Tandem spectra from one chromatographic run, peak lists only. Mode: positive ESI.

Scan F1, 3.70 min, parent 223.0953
223.0990/100%
210.0927/13%
207.1580/10%
207.0636/17%
205.1200/10%
195.1005/14%
194.0439/13%
193.0786/13%
192.0804/10%
191.0665/15%
181.0901/28%
180.0779/16%
167.0686/70%
163.1398/21%
161.0567/19%
137.0963/13%
113.0623/15%
85.0629/15%

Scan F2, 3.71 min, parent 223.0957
223.0943/100%
210.0870/23%
207.0952/23%
206.1264/19%
193.0830/20%
191.0695/23%
190.0685/36%
190.0219/17%
181.0778/19%
179.1088/22%
177.0598/17%
161.0593/19%
141.9596/16%
126.0235/16%
123.1212/23%
119.0501/23%
116.0527/25%
89.0564/16%

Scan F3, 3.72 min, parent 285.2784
285.2758/100%
283.2940/44%
267.2260/34%
259.0926/49%
250.1565/66%
245.0823/57%
224.9803/32%
224.1372/50%
209.1549/41%
208.1006/50%
181.1554/32%
175.1506/68%
143.1083/36%
139.1079/32%
105.0336/36%
101.0602/42%
97.1026/47%

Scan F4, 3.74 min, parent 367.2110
367.2079/100%
365.1826/27%
359.0841/30%
352.2567/18%
343.0417/22%
326.2985/23%
322.3174/33%
308.1463/17%
304.0975/23%
290.1782/15%
281.1431/13%
278.2837/25%
255.0413/18%
253.0450/21%
215.0142/14%
196.1238/25%
195.0922/29%
105.0540/22%

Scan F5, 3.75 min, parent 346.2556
328.2587/55%
319.1166/57%
315.0491/73%
311.2285/65%
211.1310/51%
211.0881/62%
207.1323/57%
205.1172/56%
196.1238/51%
193.1211/73%
163.0789/69%
160.1314/100%
142.1254/81%
137.0754/73%
125.0990/67%
115.0710/51%
99.0477/54%
89.0583/65%

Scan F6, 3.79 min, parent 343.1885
341.0638/33%
340.2089/27%
327.1900/26%
327.1001/27%
325.1040/30%
283.2540/25%
251.0785/27%
239.0694/24%
237.0878/32%
231.0599/100%
223.1325/34%
221.1561/29%
204.0908/35%
175.1086/24%
161.0569/34%
123.0793/34%
99.0438/29%
99.0062/40%

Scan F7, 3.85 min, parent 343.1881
312.1377/31%
305.1768/30%
290.1817/28%
289.1869/30%
264.0797/25%
232.0659/63%
231.0652/100%
211.1315/46%
209.1113/33%
189.0885/25%
187.0383/34%
182.1200/37%
171.0988/30%
165.1368/41%
164.0732/32%
158.1059/38%
133.0838/36%
81.0716/33%

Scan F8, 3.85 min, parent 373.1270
371.0186/39%
357.1956/43%
341.1372/39%
341.1005/44%
310.1213/72%
293.3432/40%
277.1772/41%
273.0816/47%
227.1325/57%
196.0735/52%
195.1006/39%
195.0655/43%
179.0690/42%
178.0648/60%
162.0600/40%
151.0405/100%
147.0455/56%
91.0562/44%

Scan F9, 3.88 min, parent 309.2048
309.2023/100%
293.1865/31%
291.2460/53%
291.1926/95%
289.1767/30%
275.2014/36%
257.2017/59%
249.1733/53%
223.0849/32%
211.1343/41%
209.1544/61%
191.1196/35%
179.1328/43%
167.1098/53%
136.9288/32%
123.0374/50%
109.0671/73%
87.0417/41%

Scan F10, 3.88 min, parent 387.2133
371.1257/34%
369.1313/89%
351.1234/33%
344.1768/34%
292.0642/34%
287.1215/34%
279.1068/31%
275.0877/100%
252.0846/38%
235.0777/36%
233.1120/39%
221.0821/33%
179.0317/39%
169.0273/38%
167.0661/34%
155.1105/32%
153.0917/33%
125.0012/38%

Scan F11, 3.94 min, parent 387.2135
385.1624/42%
370.1536/36%
369.1307/44%
351.1382/41%
338.1108/39%
326.1190/41%
320.1083/48%
276.0859/37%
275.0897/100%
272.1001/38%
263.0727/39%
249.1011/35%
167.0691/35%
165.0576/40%
163.0714/41%
153.0548/41%
133.0897/46%
111.1155/46%

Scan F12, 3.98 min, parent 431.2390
431.2393/82%
403.9346/45%
369.1485/40%
320.1114/40%
319.1143/100%
305.1699/35%
283.1503/36%
281.0733/29%
275.1026/46%
271.2286/24%
190.1097/67%
187.0330/48%
181.0484/52%
169.0300/41%
159.0774/38%
155.1106/31%
133.0835/42%
125.0012/54%

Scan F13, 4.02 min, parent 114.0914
114.0917/100%
113.9669/25%
113.0688/20%

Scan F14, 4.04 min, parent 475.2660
475.2702/64%
443.2288/45%
425.2664/44%
374.7351/49%
363.1469/100%
338.7075/62%
289.1829/39%
215.0480/38%
212.1266/39%
193.1177/42%
191.1447/42%
183.1115/50%
133.0921/39%
126.0080/43%
125.0036/44%
119.0872/62%
107.0914/46%
79.0562/38%

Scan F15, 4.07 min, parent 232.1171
215.1163/31%
213.0656/40%
174.0657/64%
172.0951/53%
110.0118/5%
87.0427/100%

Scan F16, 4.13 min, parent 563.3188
520.5525/54%
492.7833/51%
477.0410/46%
424.2422/46%
316.8413/51%
261.1452/45%
259.1530/44%
220.1376/59%
195.1019/81%
145.1061/71%
133.1023/56%
131.0891/82%
121.1055/51%
120.0917/44%
107.0496/60%
97.0653/58%
91.0545/69%
83.0501/100%

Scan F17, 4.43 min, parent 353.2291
353.2341/100%
351.1308/32%
345.2251/20%
341.9858/26%
308.2301/38%
169.0661/31%
145.0580/44%

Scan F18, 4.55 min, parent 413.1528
413.1539/100%
411.1541/19%
217.0734/27%
216.0735/52%
124.9944/22%

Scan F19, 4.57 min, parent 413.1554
413.1608/100%
373.2084/43%
216.0785/38%
212.0800/31%
181.1608/40%
109.9763/4%

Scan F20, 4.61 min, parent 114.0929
114.0934/100%
106.1041/5%
101.0702/5%

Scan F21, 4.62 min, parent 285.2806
225.1116/100%
103.0807/91%

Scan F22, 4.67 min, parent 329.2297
314.2379/23%
312.2217/23%
293.2107/62%
275.1946/20%
233.1946/24%
227.1293/22%
211.1339/100%
195.1366/23%
189.1113/27%
179.1140/24%
177.1797/22%
175.1084/22%
171.0987/48%
166.1320/28%
157.1215/24%
125.1033/29%
111.0400/20%
95.0506/22%

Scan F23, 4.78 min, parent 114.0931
114.0927/100%
104.2791/22%
102.5063/50%

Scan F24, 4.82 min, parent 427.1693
427.1732/100%
410.3445/30%
409.2498/42%
408.2159/41%
369.1941/47%
353.2125/47%
254.1943/55%
241.0715/34%
219.0618/40%
197.0743/44%

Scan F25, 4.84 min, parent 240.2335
240.2345/100%
217.2356/32%

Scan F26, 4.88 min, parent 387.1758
359.0687/14%
351.2645/16%
255.1839/13%
234.1152/13%
194.0876/26%
193.0863/100%
176.0771/18%
173.1356/16%
167.0685/15%
166.0960/21%
165.0881/13%
162.0684/16%
151.0751/15%
150.0712/15%
137.0613/15%
133.0677/30%
131.0493/13%
121.0999/16%

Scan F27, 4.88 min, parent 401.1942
399.3639/38%
399.1653/45%
373.0965/41%
370.1684/44%
316.0977/33%
293.1385/48%
289.0918/38%
247.1293/100%
233.1185/52%
219.1028/45%
217.1250/51%
201.0910/34%
193.0785/48%
185.0964/41%
181.0829/96%
181.0454/33%
158.0732/33%
125.0944/34%

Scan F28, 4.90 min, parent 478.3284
478.3352/100%
476.2759/30%
463.3231/27%
460.3409/22%
458.3397/29%
445.2223/16%
429.1444/25%
394.2356/20%
367.1149/27%
317.2865/31%
316.2808/59%
304.2776/30%
298.2653/37%
281.2629/17%
280.2640/49%
241.1392/29%
210.0868/28%
192.9571/20%

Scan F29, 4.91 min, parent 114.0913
114.2046/5%
114.0924/100%
113.0708/20%
113.0243/16%

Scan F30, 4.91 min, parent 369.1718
369.1739/100%
367.2178/33%
311.1266/32%
289.0885/51%
268.1105/34%
268.0551/32%
242.0941/34%
205.1028/39%
193.0861/31%
191.1158/32%
181.1231/35%
177.0976/47%
176.0779/39%
169.1254/37%
150.0785/35%
138.0686/32%
135.0855/43%
85.1050/48%

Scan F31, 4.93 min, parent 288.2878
288.2878/100%
271.2217/19%
248.0070/24%
235.1995/18%
209.1542/23%
207.0492/29%
193.0261/17%
192.0826/6%
174.1259/20%
174.1022/28%
159.9686/2%
139.1125/8%
106.0875/26%
99.0437/21%

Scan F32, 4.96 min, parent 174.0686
172.0700/36%
164.0552/99%
163.0611/47%
155.0440/100%
154.0574/35%
154.0271/58%
147.0159/50%
146.0412/39%
145.1034/57%
136.0276/43%
134.0592/47%
133.1034/55%
127.0386/43%
119.0470/49%
114.0881/38%
111.0128/46%
109.0836/55%
109.0100/50%

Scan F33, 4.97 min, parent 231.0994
231.1000/100%
228.0952/14%
172.0988/16%
112.0773/17%

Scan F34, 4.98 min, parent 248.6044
246.1020/87%
237.0887/32%
231.0792/33%
226.2524/21%
222.0672/21%
216.0474/18%
209.1178/66%
208.0518/18%
203.0020/18%
199.0496/18%
194.0947/100%
193.0814/24%
187.0464/16%
179.0724/28%
175.0064/21%
170.1276/17%
130.0477/19%
101.0661/16%

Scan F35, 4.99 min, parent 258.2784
258.2798/100%
254.0391/3%
252.0120/3%
248.0928/4%
247.1033/3%
246.1003/17%
233.9969/3%
231.0857/4%
231.0720/4%
231.0671/7%
230.0903/3%
219.0295/5%
216.0562/4%
215.0617/3%
193.0788/3%
130.9608/3%
99.0438/4%
90.0951/3%

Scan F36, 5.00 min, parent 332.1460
332.1435/71%
315.2186/19%
311.0814/16%
246.1007/100%
239.0873/22%
237.0961/21%
236.0339/21%
235.0321/22%
231.0805/42%
230.0832/24%
224.0700/25%
222.0723/59%
216.0528/25%
213.0670/28%
193.0865/31%
186.0420/19%
184.0448/16%
173.1437/17%

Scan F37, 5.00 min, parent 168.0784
168.0780/100%
154.0566/21%
153.0540/57%
139.0798/9%
126.9738/2%
125.0583/22%
121.0279/11%
97.0693/9%
94.0358/10%
93.0360/10%

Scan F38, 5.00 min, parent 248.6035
246.0992/51%
225.0460/12%
224.0711/13%
222.0723/23%
222.0261/15%
210.0698/11%
209.1148/40%
207.0523/28%
194.0944/100%
193.0909/11%
190.0466/13%
188.0211/12%
187.0112/12%
179.0644/16%
175.0244/12%
165.0959/18%
163.0790/15%
162.0069/13%

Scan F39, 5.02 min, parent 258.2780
258.2804/100%
249.0792/13%
249.0227/11%
246.1047/18%
238.9802/13%
231.0807/11%
230.0583/21%
222.0761/22%
221.0969/17%
214.2570/12%
208.1059/13%
203.9913/13%
201.0856/12%
201.0151/11%
186.0499/11%
185.9945/12%
97.1026/15%
95.0875/12%

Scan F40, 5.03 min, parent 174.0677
174.0709/47%
172.0553/46%
165.0550/53%
164.0681/53%
164.0513/48%
163.0333/38%
161.9967/35%
156.9830/43%
155.1052/39%
155.0477/100%
138.0151/38%
137.0325/40%
127.0221/39%
124.0361/39%
114.9708/39%
111.9869/42%
97.9684/39%
80.0135/51%

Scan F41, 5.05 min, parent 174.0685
172.1509/18%
172.0710/49%
165.0626/34%
164.0553/57%
163.1119/17%
163.0586/31%
155.0486/71%
154.0550/44%
154.0279/19%
150.0616/11%
146.0413/100%
145.0316/56%
139.0563/32%
136.0302/61%
132.0253/53%
114.0963/48%

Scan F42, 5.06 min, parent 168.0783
168.0782/100%
153.0540/33%
138.0314/5%
125.9856/8%
125.0603/20%
93.0372/10%

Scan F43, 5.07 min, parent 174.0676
172.0649/48%
164.0528/39%
163.0645/53%
159.0924/36%
155.1056/47%
155.0491/100%
147.0160/60%
146.0412/50%
142.0473/47%
138.0618/51%
138.0431/65%
138.0267/56%
137.0359/90%
133.0645/42%
119.0502/50%
114.0900/37%
111.9817/38%
109.0152/56%

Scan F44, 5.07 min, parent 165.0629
160.0567/41%
156.0032/24%
155.0486/4%
149.0631/89%
133.0278/27%
131.0495/32%
124.0406/29%
111.0108/100%
109.0132/36%
105.0438/43%

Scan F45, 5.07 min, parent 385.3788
385.3789/100%
383.3608/16%
369.1064/9%
365.3512/16%
341.3229/21%
340.3240/61%
323.3141/16%
322.3096/15%
320.2966/10%
264.2639/10%
263.2017/11%
228.2395/9%
208.1178/11%
193.0981/14%
181.0885/9%
175.1533/13%
171.0780/9%
137.0545/10%

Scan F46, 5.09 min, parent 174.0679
172.0649/59%
167.0327/90%
164.0528/80%
163.0673/99%
163.0383/94%
162.0676/59%
156.0528/77%
155.0461/84%
154.0293/100%
151.8716/67%
146.0490/87%
138.0174/55%
136.0277/58%
133.0370/69%
127.0275/90%
119.0827/63%
109.0152/74%
87.0473/67%

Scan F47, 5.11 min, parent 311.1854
311.1817/58%
295.2256/60%
295.1914/43%
294.0619/41%
293.2127/74%
277.2763/47%
276.2114/47%
256.1314/42%
255.1243/79%
237.1149/100%
216.0620/42%
209.1171/66%
165.0882/44%
125.0945/74%
118.0717/45%
97.0633/42%
89.0714/44%
85.0684/43%

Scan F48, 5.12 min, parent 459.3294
459.3310/100%
457.1841/15%
421.1471/14%
415.2740/20%
396.3307/17%
363.0544/17%
359.0727/21%
357.1766/16%
330.2150/15%
315.1725/15%
302.2109/16%
279.2329/15%
261.0836/15%
254.1015/21%
222.0852/20%
203.0297/15%
127.1126/21%
83.0851/17%

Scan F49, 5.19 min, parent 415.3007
415.3001/100%
413.2776/17%
413.2126/13%
379.1062/14%
336.2415/14%
321.6679/14%
303.1308/14%
295.1844/14%
252.9120/12%
232.0999/12%
227.1383/14%
210.0926/19%
209.0881/22%
163.0408/14%
133.0690/16%
109.0629/16%
107.0871/15%
105.0682/14%

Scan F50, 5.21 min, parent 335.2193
335.2222/100%
333.2073/44%
324.2223/18%
296.0560/18%
278.0407/18%
251.1918/19%
246.1570/14%
241.0898/16%
237.0752/15%
230.0931/26%
206.1433/14%
194.0660/21%
190.1313/16%
158.9067/22%
149.1229/19%
139.1148/15%
136.9310/17%
127.1152/21%

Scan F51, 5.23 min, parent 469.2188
458.8618/12%
451.3255/11%
429.3049/11%
428.1704/19%
425.2119/12%
408.3451/13%
351.1937/13%
348.1676/17%
281.0995/14%
262.1123/17%
261.1095/61%
233.9176/11%
233.1064/12%
231.1003/100%
212.1550/12%
189.1676/12%
167.0762/13%
109.0670/14%

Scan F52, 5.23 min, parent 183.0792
183.0814/100%
150.0614/12%
141.9618/31%
140.0943/11%
113.9625/10%
106.0383/10%
105.0342/93%
98.9685/11%
97.9722/13%
95.0641/12%

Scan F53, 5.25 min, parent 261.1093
261.1132/100%
259.2844/25%
243.1221/23%
235.0226/28%
222.1206/20%
221.1410/20%
220.0013/21%
215.1335/28%
204.1046/26%
202.0139/20%
187.1278/23%
172.0308/36%
165.0906/34%
161.0289/40%
135.0809/22%
111.1175/23%
109.1085/40%
101.0621/23%

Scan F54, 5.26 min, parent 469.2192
453.3384/22%
435.3208/21%
427.1678/11%
407.3226/30%
405.2216/12%
365.2849/11%
262.1147/16%
261.1079/57%
231.0981/100%
215.1811/13%
206.1719/10%
201.1639/24%
189.1641/15%
179.1140/9%
131.0890/10%
125.0953/9%
109.1023/11%
107.0871/10%

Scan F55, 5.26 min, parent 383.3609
383.3627/73%
373.2118/7%
362.1531/9%
340.3154/13%
339.3023/16%
338.3064/100%
323.3101/8%
322.3110/12%
320.3022/8%
310.7234/8%
291.1168/10%
280.2578/10%
269.1792/8%
263.2401/8%
189.0008/10%
175.1478/7%
171.1402/9%
151.0983/9%

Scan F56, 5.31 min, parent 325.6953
315.1911/50%
314.6899/72%
314.1855/100%
303.1828/46%
302.6788/72%
293.6810/46%
265.1500/66%
233.1521/83%
225.1532/44%
225.1115/46%
224.1469/77%
215.0899/43%
207.1008/46%
193.1228/43%
188.1519/48%
185.0992/43%
151.1423/43%
136.0740/48%

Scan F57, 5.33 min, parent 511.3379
511.3391/100%
509.2530/50%
496.2171/37%
477.3178/36%
474.2822/48%
455.3257/38%
407.2813/39%
376.2020/41%
321.0514/41%
235.1172/41%
205.0459/39%
172.0947/79%
171.1221/38%
145.1034/39%
145.0220/36%
111.0798/47%
109.1065/38%
97.1005/40%

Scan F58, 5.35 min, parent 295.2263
277.2149/73%
246.0946/47%
231.2132/44%
221.8333/38%
221.1168/100%
191.1441/44%
189.1129/37%
183.1003/38%
181.1739/42%
181.1177/37%
175.0873/54%
167.1430/44%
165.1238/38%
161.1298/60%
155.1128/54%
125.0988/39%
109.1023/44%
99.0829/45%

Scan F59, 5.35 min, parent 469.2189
435.1243/24%
407.3317/38%
315.0629/25%
272.1293/27%
262.1073/39%
261.1072/66%
249.0695/24%
247.1842/24%
232.1036/42%
231.0982/100%
202.1722/28%
191.0617/25%
189.1621/24%
187.0082/24%
175.1531/28%
171.1220/28%
137.1032/25%
85.1069/25%

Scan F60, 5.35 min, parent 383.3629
383.3619/100%
381.2579/34%
353.1300/18%
340.3410/19%
340.3164/36%
339.3066/24%
338.3014/76%
323.1492/20%
322.3044/41%
313.2130/21%
306.1600/21%
237.0813/18%
220.0632/17%
199.1561/16%
194.1352/19%
155.1871/19%
123.0461/17%
109.1064/18%

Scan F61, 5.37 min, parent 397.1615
397.1600/100%
395.1429/21%
387.2485/11%
379.3118/13%
359.2346/12%
338.1947/12%
324.1902/13%
313.1709/13%
310.1666/13%
285.1707/11%
219.1352/14%
218.0917/17%
216.0728/43%
201.0516/11%
191.0563/15%
189.0309/15%
163.1499/14%
125.0077/17%

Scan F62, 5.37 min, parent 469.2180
436.1245/25%
435.3318/32%
426.3361/25%
419.3334/24%
407.1569/24%
354.1395/26%
287.1718/25%
262.1145/75%
261.1083/99%
239.1552/28%
231.0984/100%
209.0766/28%
201.1664/43%
189.1376/23%
174.1442/23%
144.0826/25%
110.9730/22%
107.0871/27%

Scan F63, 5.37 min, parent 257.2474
257.2482/100%
253.1081/40%
247.1031/26%
240.1308/28%
239.1280/34%
231.0924/28%
198.0858/31%
187.0952/34%
184.0757/39%
181.0429/34%
178.0938/39%
172.1013/26%
154.0895/28%
133.0942/27%
125.0922/34%
117.0929/31%
97.0674/31%
93.0743/35%

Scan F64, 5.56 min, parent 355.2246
355.2270/100%
353.2645/43%
313.2880/46%
215.1248/41%
211.0647/44%
190.1587/36%
187.0365/94%
178.0804/45%
169.0271/37%
158.9944/37%
137.1335/48%
135.1178/50%
133.0941/38%
133.0689/46%
107.0870/43%
98.9847/37%
89.0619/57%
81.0768/53%

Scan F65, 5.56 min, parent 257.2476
257.2451/100%
236.0966/45%
231.0711/43%
219.2058/50%
216.0501/49%
215.1001/45%
210.0896/46%
209.1226/60%
187.1686/44%
165.0716/44%
153.1295/45%
149.0452/44%
136.1203/55%
125.0988/44%
89.0601/41%
88.0797/55%
85.1073/60%
81.0714/43%

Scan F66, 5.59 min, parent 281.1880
265.2453/42%
265.1433/41%
263.1949/43%
247.2311/36%
237.1639/46%
227.1382/54%
221.1380/34%
219.1293/38%
210.1271/44%
205.1939/53%
194.0660/56%
193.0564/63%
165.1238/63%
163.1473/46%
162.1332/53%
129.0859/50%
98.9845/100%
85.0977/37%

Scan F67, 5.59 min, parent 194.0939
194.0938/100%
183.0895/22%
179.0721/32%
177.1266/16%
171.0466/16%
164.0500/16%
161.0541/14%
151.0776/17%
147.0399/15%
135.0808/14%
133.0680/13%
133.0414/15%
131.0549/21%
121.0278/13%
112.9883/14%
103.0564/16%
92.0567/14%
91.0561/18%

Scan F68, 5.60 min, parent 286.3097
286.3100/100%
279.7346/4%
279.1065/3%
278.9903/4%
268.1170/4%
267.1413/4%
252.2769/5%
243.1315/4%
242.2898/4%
230.0358/4%
227.1862/5%
218.0213/5%
172.1352/5%
134.0155/3%
124.0227/3%
97.0613/3%
90.0912/6%
85.1024/5%

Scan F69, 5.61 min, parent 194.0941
194.0950/100%
180.0758/13%
179.0715/11%
177.1293/16%
172.0622/24%
163.0661/19%
157.0078/13%
152.0847/12%
147.0400/17%
135.1150/19%
135.0462/18%
133.0712/14%
131.0504/16%
131.0152/13%
109.1002/16%
109.0774/15%
107.0480/12%
93.0685/12%

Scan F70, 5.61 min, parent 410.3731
410.3759/100%
408.3155/16%
377.3230/19%
376.3195/16%
358.3256/13%
348.3178/15%
311.1336/12%
261.2119/11%
249.1479/11%
224.2055/11%
177.1611/15%
156.9654/11%
156.1396/12%
143.1272/11%
139.9791/11%
133.0827/13%
114.0957/12%
95.0544/14%

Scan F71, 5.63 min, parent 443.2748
443.2776/100%
441.2584/31%
415.7503/18%
380.1399/16%
341.1364/22%
275.0875/48%
259.1365/16%
257.0739/23%
242.1365/36%
213.9688/18%
193.1615/18%
177.1690/17%
173.1042/20%
159.1223/18%
133.0855/16%
124.9988/19%
119.0500/18%
110.1055/17%

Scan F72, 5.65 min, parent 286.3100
286.3109/100%
270.1259/7%
267.1974/8%
258.1077/8%
255.0537/9%
241.2163/10%
241.1453/8%
236.0600/8%
227.1322/7%
209.1254/9%
208.1089/8%
203.1854/8%
177.1637/6%
143.1082/7%
136.1272/8%
133.1010/6%
121.1109/6%
111.0797/7%

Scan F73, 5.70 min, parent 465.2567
465.2577/100%
462.3647/9%
387.3015/12%
385.2895/15%
376.7186/10%
356.1249/15%
349.2404/9%
279.0594/17%
259.1723/13%
254.1003/12%
215.2005/10%
215.1101/9%
207.0805/8%
198.0437/8%
189.1292/9%
177.0578/11%
172.0975/11%
139.1476/11%

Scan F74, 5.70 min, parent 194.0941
194.0917/100%
181.1390/11%
179.0717/21%
174.1100/13%
170.9685/12%
167.0684/9%
163.0776/11%
162.0686/12%
154.0540/13%
151.1129/12%
151.0766/16%
149.0985/10%
147.0447/12%
137.0729/11%
136.0777/16%
131.0425/9%
119.0565/14%
89.0563/12%

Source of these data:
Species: Homo sapiens
Mass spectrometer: maXis
Study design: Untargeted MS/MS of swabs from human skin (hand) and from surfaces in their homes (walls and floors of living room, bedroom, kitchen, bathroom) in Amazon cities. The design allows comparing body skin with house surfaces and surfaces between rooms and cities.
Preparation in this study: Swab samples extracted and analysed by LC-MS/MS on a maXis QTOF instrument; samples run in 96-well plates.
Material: skin of right hand
Study: Amazon skin and environmental samples
